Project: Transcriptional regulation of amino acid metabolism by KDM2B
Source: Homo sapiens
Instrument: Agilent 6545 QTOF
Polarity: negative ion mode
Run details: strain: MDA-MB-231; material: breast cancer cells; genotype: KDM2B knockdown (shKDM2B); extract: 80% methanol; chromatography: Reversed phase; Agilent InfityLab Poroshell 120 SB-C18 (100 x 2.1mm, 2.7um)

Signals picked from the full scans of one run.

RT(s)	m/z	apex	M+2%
134	245.1141	2.5e5	-
134	261.0277	1.4e5	-
134	288.1198	7.9e4	-
134	325.0650	6.2e4	-
134	310.8460	5.8e4	-
134	275.0003	4.5e4	-
134	285.0732	3.7e4	-
135	102.9553	3.6e5	-
135	132.9450	1.2e5	-
135	192.9282	4.7e4	-
136	193.8146	1.1e5	-
136	136.9084	5.7e4	-
136	92.9265	3.5e5	-
136	201.8014	2.2e5	-
136	178.0168	8.9e4	-
136	206.0478	6.4e4	-
136	231.1349	6.1e4	-
136	217.8647	5.2e4	-
137	205.8390	2.4e5	-
137	235.9260	2.4e5	-
137	94.9236	2.3e5	-
137	207.8360	2.2e5	-
137	180.8986	1.3e5	-
137	213.8884	9.4e4	-
137	223.8483	9.3e4	-
137	215.8677	9.2e4	-
137	225.8969	7.4e4	-
137	209.8332	7.1e4	-
137	198.9358	6.2e4	-
137	172.8668	3.9e4	-
137	173.0922	2.2e5	-
137	198.8075	5.4e4	-
137	182.8957	4.3e4	-
137	258.9157	3.9e4	-
137	229.8815	3.7e4	-
138	189.0204	1.5e5	-
138	139.0058	4.7e4	-
139	342.0743	3.7e5	-
139	217.1186	1.0e5	-
139	418.0709	4.8e4	-
139	410.0616	3.6e4	-
140	164.9559	1.3e5	-
140	336.0874	1.3e5	-
140	229.0823	9.8e4	-
140	795.1796	4.6e4	16
141	276.0172	3.6e5	-
141	386.0956	1.5e5	-
141	513.0977	1.2e5	11
141	689.9967	1.1e5	-
141	166.0267	7.6e4	-
141	98.9475	7.0e4	-
141	203.0337	5.9e4	-
141	267.9855	5.6e4	-
141	360.0993	5.1e4	-
141	123.0082	4.9e4	-
141	254.9518	4.4e4	-
141	294.9229	4.0e4	-
141	215.0324	4.0e4	-
141	248.0232	3.9e4	-
141	356.0681	3.6e4	-
141	257.0780	3.2e5	-
141	162.8379	2.8e5	-
141	160.8407	2.6e5	-
141	198.0738	2.2e5	-
141	265.9885	1.9e5	-
141	258.1458	1.8e5	-
141	361.1065	1.5e5	58
141	406.1042	1.4e5	-
141	144.0338	1.0e5	-
141	491.1936	7.7e4	-
141	162.0759	5.5e4	-
141	160.0970	5.4e4	-
141	202.0376	4.9e4	-
141	234.0784	4.5e4	-
141	120.0143	4.2e4	-
141	127.0388	4.0e4	-
141	353.0782	3.7e4	-
142	260.0454	4.9e4	-
142	290.9292	1.5e5	-
142	292.9257	1.3e5	-
142	164.8349	9.0e4	-
142	112.0390	8.8e4	-
142	162.9853	6.2e4	-
142	218.0302	4.9e4	-
142	284.0252	4.8e4	-
142	705.9911	4.6e4	-
142	255.9597	4.6e4	-
142	219.0266	4.2e4	-
143	231.0982	1.2e5	-
143	275.0099	7.5e4	-
144	190.0170	3.6e5	-
145	309.1093	2.6e5	-
145	171.0264	3.8e4	-
145	235.0714	7.7e4	-
146	321.0488	1.6e5	-
146	451.1022	1.4e5	-
146	441.0739	1.2e5	-
146	481.0919	6.4e4	-
146	443.0701	4.0e4	-
147	190.9277	3.6e5	-
147	207.9305	1.4e5	-
147	221.9021	6.7e4	-
147	348.0874	3.7e4	-
147	235.9260	2.3e5	-
147	146.9373	1.5e5	-
147	205.8390	1.5e5	-
147	201.8014	1.4e5	-
147	604.9051	7.9e4	-
147	225.8969	7.3e4	-
147	215.8677	6.7e4	-
147	213.8885	6.3e4	-
147	223.8483	4.8e4	-
147	209.8332	4.2e4	-
148	198.9357	7.6e4	-
148	193.8146	7.4e4	-
148	131.0336	5.0e4	-
148	136.9084	4.9e4	-
148	262.1293	5.4e4	-
148	236.0784	5.3e4	-
148	399.1088	3.8e4	-
150	292.0432	6.9e4	-
150	305.0200	3.7e4	-
150	160.0969	7.3e4	-
150	188.0449	7.2e4	-
150	217.0344	5.5e4	-
151	176.0361	2.6e5	-
151	198.0737	2.2e5	-
151	190.9975	1.9e5	-
151	265.9885	1.8e5	28
151	162.0759	1.7e5	-
151	361.1065	1.7e5	64
151	406.1043	1.6e5	5
151	147.0096	1.4e5	-
151	295.0423	1.3e5	-
151	290.9292	1.3e5	94
151	689.9968	1.1e5	6
151	207.0313	1.0e5	-
151	174.0444	9.3e4	-
151	491.1931	8.8e4	-
151	172.0606	8.6e4	-
151	203.0337	7.2e4	-
151	205.0515	7.1e4	-
151	219.0269	7.0e4	-
151	98.9475	6.1e4	-
151	360.0992	5.5e4	-
151	202.0375	5.5e4	-
151	255.9598	4.7e4	-
151	283.1643	4.4e4	-
151	120.0143	4.3e4	-
151	365.1026	4.1e4	16
151	254.9518	4.0e4	-
151	294.9232	3.9e4	-
152	173.0447	6.5e4	-
152	260.0455	6.2e4	-
152	234.0783	3.9e4	-
152	433.1942	3.9e4	-
152	200.0556	1.9e5	-
152	199.0716	9.6e4	-
152	162.9854	7.0e4	-
152	284.0252	6.0e4	-
152	353.0779	4.1e4	73
153	251.1038	1.2e5	-
154	321.0148	5.8e4	-
154	278.0175	4.6e4	-
154	263.0708	3.7e4	-
154	453.0762	8.6e4	-
154	275.0099	6.5e4	-
155	173.0058	7.1e4	-
155	360.1417	5.5e4	-
158	305.0452	1.4e5	-
158	193.8146	1.1e5	-
158	604.9051	7.7e4	-
158	237.0878	6.9e4	-
158	576.9100	4.5e4	-
158	252.0878	7.2e4	-
159	201.8014	2.1e5	-
159	133.0494	2.6e5	-
160	174.0081	6.1e4	-
161	277.0859	1.8e5	4
161	332.1467	4.6e4	-
161	164.9263	8.0e4	-
161	258.9156	3.9e4	-
162	207.8360	2.5e5	-
162	158.0132	1.2e5	-
162	364.1191	1.1e5	-
162	273.0725	1.2e5	-
162	227.0665	5.4e4	-
162	263.0440	3.9e4	-
163	178.9995	1.1e5	-
163	633.0881	4.5e4	-
164	317.0986	4.4e4	-
165	337.0450	3.0e5	-
165	286.0506	1.5e5	-
165	88.0025	5.6e4	-
165	414.0752	3.7e4	-
166	400.0791	2.1e5	5
166	436.0562	4.6e4	-
166	476.0773	4.3e4	-
166	415.2307	4.1e4	-
166	259.1302	3.4e5	-
